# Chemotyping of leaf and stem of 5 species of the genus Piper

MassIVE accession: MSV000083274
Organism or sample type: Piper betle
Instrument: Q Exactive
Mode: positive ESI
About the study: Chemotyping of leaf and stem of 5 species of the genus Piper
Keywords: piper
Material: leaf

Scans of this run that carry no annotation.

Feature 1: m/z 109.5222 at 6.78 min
m/z 77.999=16 | 87.005=100 | 96.010=7.

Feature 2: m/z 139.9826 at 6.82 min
m/z 56.966=3 | 80.946=15 | 98.956=6 | 98.985=4 | 116.967=100 | 139.982=80.

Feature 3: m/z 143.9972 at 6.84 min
m/z 56.966=5 | 70.013=9 | 72.082=9 | 79.019=42 | 80.017=5 | 84.960=100 | 88.024=17 | 91.029=4 | 98.061=6 | 102.971=15 | 120.981=5.

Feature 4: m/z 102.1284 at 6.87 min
m/z 56.966=69 | 58.066=3 | 61.040=4 | 70.013=14 | 74.097=10 | 79.019=65 | 88.024=30 | 97.029=2 | 102.128=100.

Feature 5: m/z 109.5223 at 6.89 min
m/z 77.999=16 | 87.005=100 | 96.010=7.

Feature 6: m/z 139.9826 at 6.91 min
m/z 56.966=3 | 74.097=5 | 80.946=15 | 98.956=6 | 98.985=4 | 116.966=100 | 139.982=84.

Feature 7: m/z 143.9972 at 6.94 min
m/z 56.966=5 | 70.013=10 | 72.082=10 | 79.019=43 | 80.017=4 | 84.960=100 | 88.024=17 | 91.029=5 | 98.061=6 | 102.971=18 | 120.981=5.

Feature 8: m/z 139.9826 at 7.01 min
m/z 56.966=3 | 80.946=14 | 98.956=5 | 98.985=4 | 116.967=100 | 139.982=80.

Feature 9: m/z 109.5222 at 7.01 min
m/z 78.000=15 | 87.005=100 | 96.010=7.

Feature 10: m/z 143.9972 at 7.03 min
m/z 56.966=6 | 70.013=10 | 72.082=9 | 79.019=40 | 80.017=6 | 84.960=100 | 88.024=17 | 91.029=5 | 98.061=6 | 102.971=17 | 120.981=4.

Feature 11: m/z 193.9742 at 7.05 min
m/z 58.066=7 | 59.050=47 | 60.053=24 | 82.934=4 | 101.060=37 | 108.962=17 | 111.969=12 | 129.979=12 | 130.017=16 | 134.060=61 | 135.044=45 | 141.971=25 | 142.978=27 | 148.028=6 | 152.948=21 | 162.055=58 | 170.959=27 | 170.973=100.

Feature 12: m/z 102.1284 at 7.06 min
m/z 56.966=74 | 58.066=3 | 61.040=5 | 70.013=18 | 74.097=11 | 79.019=72 | 88.024=36 | 102.128=100.

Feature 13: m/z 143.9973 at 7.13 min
m/z 56.966=5 | 70.013=8 | 72.082=9 | 79.019=46 | 80.017=5 | 84.960=100 | 88.024=23 | 91.029=6 | 98.061=7 | 100.034=3 | 102.971=17 | 120.981=4.

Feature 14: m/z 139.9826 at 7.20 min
m/z 56.966=3 | 74.097=4 | 80.946=14 | 98.956=5 | 98.985=5 | 116.967=100 | 139.982=75.

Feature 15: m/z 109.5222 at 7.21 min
m/z 77.999=15 | 87.005=100 | 96.010=8.

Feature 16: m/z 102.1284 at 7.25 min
m/z 56.966=67 | 58.066=2 | 61.041=6 | 70.013=16 | 74.097=10 | 79.019=66 | 88.024=30 | 102.128=100.

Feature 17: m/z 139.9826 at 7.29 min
m/z 56.966=4 | 74.097=4 | 80.946=14 | 98.956=7 | 98.985=4 | 116.966=100 | 139.982=77.

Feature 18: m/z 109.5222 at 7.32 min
m/z 78.000=11 | 87.005=100 | 96.010=9.

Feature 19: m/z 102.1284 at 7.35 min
m/z 56.966=77 | 58.066=3 | 61.040=5 | 70.013=17 | 74.097=12 | 79.019=73 | 88.024=38 | 102.128=100.

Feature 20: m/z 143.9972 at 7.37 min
m/z 56.966=6 | 70.013=12 | 72.082=9 | 79.019=53 | 80.017=8 | 84.960=100 | 88.024=21 | 91.028=8 | 98.061=8 | 102.971=17 | 120.982=4.

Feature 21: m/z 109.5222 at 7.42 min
m/z 77.999=13 | 87.005=100 | 96.010=7.

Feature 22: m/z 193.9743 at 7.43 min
m/z 58.066=7 | 59.050=38 | 60.053=17 | 82.934=5 | 101.060=28 | 108.962=18 | 111.969=17 | 129.979=17 | 130.017=21 | 134.060=42 | 135.044=41 | 141.971=23 | 142.979=24 | 152.948=24 | 156.957=6 | 162.055=24 | 170.959=17 | 170.973=100.

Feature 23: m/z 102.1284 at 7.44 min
m/z 56.966=63 | 58.066=3 | 61.040=8 | 70.013=14 | 74.097=12 | 79.019=61 | 88.024=26 | 102.128=100.

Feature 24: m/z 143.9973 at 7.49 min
m/z 56.966=6 | 70.013=12 | 72.082=9 | 79.019=54 | 80.017=5 | 84.960=100 | 88.024=23 | 89.022=3 | 91.028=8 | 98.061=7 | 102.971=17 | 120.981=4.

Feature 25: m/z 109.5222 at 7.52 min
m/z 77.999=15 | 87.005=100 | 96.010=7.

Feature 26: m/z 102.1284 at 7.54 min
m/z 56.966=79 | 58.066=3 | 61.041=6 | 70.013=19 | 74.097=11 | 79.019=74 | 88.024=35 | 102.128=100.

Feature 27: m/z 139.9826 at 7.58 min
m/z 56.966=4 | 74.097=5 | 80.946=14 | 98.956=7 | 98.985=5 | 116.966=100 | 139.982=80.

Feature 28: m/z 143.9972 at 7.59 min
m/z 56.966=5 | 70.013=12 | 72.082=10 | 79.019=52 | 80.017=6 | 84.960=100 | 88.024=22 | 91.029=7 | 98.061=6 | 100.034=4 | 102.971=15 | 120.981=4.

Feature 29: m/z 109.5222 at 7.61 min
m/z 77.999=16 | 87.005=100 | 96.010=7.

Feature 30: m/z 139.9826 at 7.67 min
m/z 56.966=4 | 74.097=4 | 80.946=13 | 98.956=7 | 98.985=4 | 116.966=100 | 139.982=81.

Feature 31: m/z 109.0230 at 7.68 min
m/z 74.998=10 | 77.002=12 | 86.007=100 | 95.012=6 | 98.014=6.

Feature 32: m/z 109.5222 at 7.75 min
m/z 77.999=16 | 87.005=100 | 96.010=7.

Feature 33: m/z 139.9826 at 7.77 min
m/z 56.966=3 | 74.097=4 | 80.946=15 | 98.956=7 | 98.985=5 | 116.967=100 | 139.982=77.

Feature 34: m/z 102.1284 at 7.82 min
m/z 56.966=84 | 58.066=3 | 61.041=6 | 70.013=16 | 74.097=11 | 79.019=85 | 88.024=38 | 102.128=100.

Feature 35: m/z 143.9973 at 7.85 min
m/z 56.966=6 | 70.013=11 | 72.082=9 | 79.019=54 | 80.017=6 | 84.960=100 | 88.024=23 | 91.029=7 | 98.061=7 | 102.971=14 | 120.981=4.

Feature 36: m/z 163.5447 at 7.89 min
m/z 80.946=14 | 81.946=3 | 98.956=4 | 100.025=3 | 111.010=4 | 116.967=23 | 117.967=5 | 120.015=12 | 129.021=23 | 136.076=21 | 138.026=11 | 139.982=100 | 140.982=39 | 147.044=4.

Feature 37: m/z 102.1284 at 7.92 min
m/z 56.966=70 | 58.066=4 | 61.041=7 | 70.013=13 | 74.097=12 | 79.019=65 | 85.029=2 | 88.024=34 | 102.128=100.

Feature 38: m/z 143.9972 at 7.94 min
m/z 56.966=7 | 70.013=12 | 72.082=8 | 79.019=54 | 80.017=8 | 84.960=100 | 88.024=25 | 91.028=7 | 98.061=7 | 102.971=16 | 120.981=4.

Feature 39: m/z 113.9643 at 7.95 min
m/z 62.025=7 | 68.050=3 | 69.071=4 | 71.030=100 | 72.082=5 | 72.938=15 | 79.055=6 | 80.035=17 | 81.997=4 | 86.061=8 | 90.948=10 | 91.002=23 | 96.081=6 | 100.007=3 | 113.964=3.

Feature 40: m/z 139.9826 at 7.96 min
m/z 56.966=4 | 74.097=4 | 80.946=14 | 98.956=6 | 98.985=5 | 116.967=100 | 139.982=78.

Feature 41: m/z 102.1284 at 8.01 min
m/z 56.966=64 | 58.066=4 | 61.041=6 | 70.013=15 | 74.097=11 | 79.019=62 | 85.029=2 | 88.024=29 | 102.128=100.

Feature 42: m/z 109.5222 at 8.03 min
m/z 77.999=16 | 87.005=100 | 96.010=8.

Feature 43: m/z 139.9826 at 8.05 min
m/z 56.966=4 | 74.097=4 | 80.946=13 | 98.956=6 | 98.985=6 | 116.966=100 | 139.982=83.

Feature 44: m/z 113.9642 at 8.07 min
m/z 62.025=5 | 68.050=3 | 69.071=3 | 71.030=100 | 72.082=5 | 72.938=16 | 79.055=4 | 80.035=17 | 81.997=3 | 86.061=7 | 90.948=9 | 91.002=15 | 96.081=5 | 100.025=3.

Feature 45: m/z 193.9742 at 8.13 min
m/z 58.066=14 | 59.050=32 | 60.053=12 | 101.060=18 | 107.960=6 | 108.961=26 | 111.969=21 | 129.979=6 | 130.017=29 | 134.061=30 | 135.044=43 | 141.971=23 | 142.978=28 | 148.027=7 | 152.949=20 | 162.055=24 | 170.959=26 | 170.974=100.

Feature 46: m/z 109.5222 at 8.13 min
m/z 77.999=16 | 87.005=100 | 96.010=8.

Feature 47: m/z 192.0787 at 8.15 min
m/z 55.055=49 | 83.086=46 | 98.976=26 | 110.009=5 | 116.967=4 | 116.986=9 | 123.965=7 | 128.019=40 | 139.982=7 | 140.982=10 | 146.030=8 | 151.052=6 | 158.997=100 | 160.057=89 | 167.977=12 | 168.978=39 | 169.062=26 | 177.007=50.

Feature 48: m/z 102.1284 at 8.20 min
m/z 56.966=73 | 58.066=3 | 61.040=8 | 70.013=16 | 74.097=10 | 79.019=65 | 88.024=32 | 102.128=100.

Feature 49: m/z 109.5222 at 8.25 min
m/z 77.999=16 | 87.005=100 | 96.010=8.

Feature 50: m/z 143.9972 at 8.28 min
m/z 56.966=7 | 70.013=16 | 72.082=9 | 79.019=70 | 80.017=7 | 84.960=100 | 88.024=28 | 91.029=10 | 98.061=8 | 100.034=3 | 102.971=15 | 120.981=4.

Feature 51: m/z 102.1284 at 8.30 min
m/z 56.966=68 | 58.066=4 | 61.040=9 | 70.013=15 | 74.097=12 | 79.019=65 | 88.024=31 | 102.128=100.

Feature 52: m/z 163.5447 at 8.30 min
m/z 56.966=13 | 80.946=12 | 98.956=3 | 100.025=5 | 106.018=8 | 111.010=13 | 115.023=9 | 116.967=23 | 117.966=6 | 120.015=53 | 129.021=47 | 136.076=20 | 138.026=28 | 139.982=100 | 140.982=36 | 147.044=16.

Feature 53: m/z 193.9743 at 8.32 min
m/z 58.066=15 | 59.050=40 | 60.053=18 | 87.045=6 | 101.060=21 | 108.962=20 | 111.969=18 | 129.979=7 | 130.017=34 | 134.060=32 | 135.044=52 | 141.971=21 | 142.979=37 | 148.028=8 | 152.948=31 | 162.055=24 | 170.959=26 | 170.973=100.

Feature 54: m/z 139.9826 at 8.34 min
m/z 56.966=4 | 74.097=6 | 80.946=15 | 98.956=7 | 98.985=5 | 116.967=100 | 139.982=83.

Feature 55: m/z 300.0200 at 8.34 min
m/z 55.935=3 | 207.982=8 | 221.962=4 | 225.992=6 | 230.998=9 | 235.977=23 | 249.956=7 | 253.988=39 | 258.993=100 | 277.004=54 | 300.019=6.

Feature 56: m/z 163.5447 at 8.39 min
m/z 56.966=16 | 80.946=15 | 89.060=5 | 98.956=5 | 100.025=5 | 106.018=15 | 111.010=12 | 115.023=12 | 116.967=23 | 117.967=5 | 120.015=77 | 129.021=75 | 136.076=19 | 138.026=43 | 139.983=100 | 140.982=36 | 147.031=5 | 147.044=27.

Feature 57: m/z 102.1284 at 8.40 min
m/z 56.966=84 | 58.066=3 | 61.040=7 | 70.013=19 | 74.097=10 | 79.019=80 | 88.024=38 | 102.128=100.

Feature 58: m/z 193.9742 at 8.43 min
m/z 58.066=13 | 59.050=29 | 60.053=6 | 82.934=4 | 87.045=4 | 101.060=13 | 108.961=24 | 111.969=17 | 129.979=13 | 130.017=31 | 134.061=35 | 135.044=51 | 141.970=24 | 142.979=21 | 152.947=22 | 162.055=17 | 170.959=31 | 170.973=100.

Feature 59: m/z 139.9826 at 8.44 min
m/z 74.097=5 | 80.946=16 | 98.956=7 | 98.985=4 | 116.966=100 | 139.982=84.

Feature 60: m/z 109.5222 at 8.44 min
m/z 77.999=15 | 87.005=100 | 96.010=8.

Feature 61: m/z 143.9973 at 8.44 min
m/z 56.966=7 | 70.013=16 | 72.082=10 | 79.019=73 | 80.017=8 | 84.960=100 | 88.024=31 | 89.022=4 | 91.029=9 | 98.061=8 | 102.971=17 | 120.981=4.

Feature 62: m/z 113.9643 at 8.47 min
m/z 62.025=7 | 68.050=6 | 69.071=4 | 71.030=100 | 72.082=5 | 72.938=12 | 79.055=6 | 80.035=18 | 81.997=3 | 86.061=7 | 90.948=7 | 91.002=22 | 96.082=6 | 100.007=3.

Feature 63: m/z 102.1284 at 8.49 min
m/z 56.966=93 | 58.066=3 | 61.040=8 | 70.013=25 | 74.097=12 | 79.019=82 | 88.024=44 | 102.128=100.

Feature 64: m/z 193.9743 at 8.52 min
m/z 58.066=15 | 59.050=27 | 60.053=14 | 87.045=6 | 101.060=23 | 108.961=30 | 111.969=15 | 129.979=7 | 130.017=26 | 134.060=28 | 135.044=52 | 141.971=26 | 142.979=29 | 148.027=6 | 152.948=25 | 162.055=19 | 170.959=45 | 170.973=100.

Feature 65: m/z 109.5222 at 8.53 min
m/z 78.000=14 | 87.005=100 | 96.010=7.

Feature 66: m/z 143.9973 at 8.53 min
m/z 56.966=6 | 70.013=14 | 72.082=9 | 79.019=60 | 80.017=7 | 84.960=100 | 88.024=26 | 89.022=4 | 91.028=9 | 98.061=8 | 102.971=16 | 120.981=4.

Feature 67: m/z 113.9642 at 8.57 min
m/z 62.025=5 | 68.050=3 | 69.071=4 | 71.030=100 | 72.082=5 | 72.938=12 | 79.055=4 | 80.035=16 | 81.997=4 | 86.061=6 | 90.948=9 | 91.002=18 | 96.081=4 | 100.025=3.

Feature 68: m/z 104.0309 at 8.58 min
m/z 58.066=100 | 60.082=13 | 60.959=34 | 61.040=5 | 62.061=5 | 69.034=5 | 72.010=8 | 81.015=23 | 86.061=21 | 87.045=41 | 90.020=11.

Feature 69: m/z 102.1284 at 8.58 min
m/z 56.966=56 | 58.066=4 | 61.041=9 | 70.013=11 | 74.097=10 | 79.019=51 | 88.024=26 | 102.128=100.

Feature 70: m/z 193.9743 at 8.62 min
m/z 58.066=16 | 59.050=33 | 60.053=6 | 101.060=19 | 108.961=24 | 111.969=15 | 129.979=6 | 130.017=30 | 134.060=22 | 135.044=47 | 141.971=22 | 142.979=20 | 152.948=24 | 152.962=6 | 156.958=6 | 162.055=7 | 170.959=25 | 170.973=100.

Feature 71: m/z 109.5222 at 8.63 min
m/z 77.999=15 | 87.005=100 | 96.010=8.

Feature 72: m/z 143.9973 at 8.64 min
m/z 56.966=9 | 70.013=17 | 72.082=9 | 79.019=79 | 80.017=11 | 84.960=100 | 88.024=36 | 89.022=4 | 91.029=10 | 98.061=8 | 100.034=4 | 102.971=15 | 120.981=4.

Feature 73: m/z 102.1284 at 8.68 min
m/z 56.966=86 | 58.066=3 | 61.040=8 | 70.013=16 | 74.097=10 | 79.019=82 | 88.024=36 | 102.128=100.

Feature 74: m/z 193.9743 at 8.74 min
m/z 58.066=14 | 59.050=23 | 60.053=13 | 64.017=5 | 101.060=14 | 108.962=30 | 111.969=15 | 129.979=8 | 130.017=29 | 134.060=27 | 135.044=50 | 141.971=28 | 142.978=26 | 152.949=21 | 156.958=5 | 162.055=15 | 170.959=25 | 170.973=100.
